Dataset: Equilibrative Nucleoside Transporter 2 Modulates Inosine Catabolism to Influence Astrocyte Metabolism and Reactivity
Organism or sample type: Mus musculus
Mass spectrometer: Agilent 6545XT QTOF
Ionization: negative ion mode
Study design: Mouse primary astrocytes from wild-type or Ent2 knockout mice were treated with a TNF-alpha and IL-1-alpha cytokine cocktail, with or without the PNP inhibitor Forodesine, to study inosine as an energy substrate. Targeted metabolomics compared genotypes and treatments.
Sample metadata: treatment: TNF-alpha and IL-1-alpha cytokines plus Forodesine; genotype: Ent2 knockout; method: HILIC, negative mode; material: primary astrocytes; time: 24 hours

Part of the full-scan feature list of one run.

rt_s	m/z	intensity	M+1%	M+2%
711	404.1	2.9e2	-	-
711	434.1	2.9e2	-	-
711	80.9	3.2e2	-	-
713	517.1	3.6e2	-	-
713	467.2	3.5e2	-	-
714	174.0	3.1e2	-	-
714	617.4	2.9e2	-	-
715	508.1	3.5e2	-	-
717	483.1	3.2e2	-	-
719	79.0	3.7e2	-	-
723	258.9	3.6e2	-	-
723	73.0	3.0e2	-	-
725	608.1	3.6e2	-	-
725	462.7	3.3e2	-	-
726	508.1	3.5e2	-	-
727	260.1	2.7e2	-	-
728	717.1	2.4e2	-	-
728	79.0	3.3e2	-	-
732	344.0	3.2e2	-	-
734	194.9	2.8e2	-	-
742	120.0	2.8e2	-	-
742	489.7	3.4e2	-	-
744	99.0	3.4e2	-	-
745	517.1	3.1e2	-	-
749	508.1	3.2e2	-	-
752	208.0	2.9e2	-	-
752	608.1	2.7e2	-	-
759	508.1	2.9e2	-	-
759	608.1	2.7e2	-	-
761	516.6	2.4e2	-	-
765	80.9	3.1e2	-	-
767	231.0	2.8e2	-	-
768	78.9	2.8e2	-	-
769	136.9	3.0e2	-	-
769	69.0	2.9e2	-	-
777	416.1	3.4e2	-	-
777	484.1	3.2e2	-	-
777	80.9	2.8e2	-	-
780	257.9	3.8e2	-	-
784	231.0	2.6e2	-	-
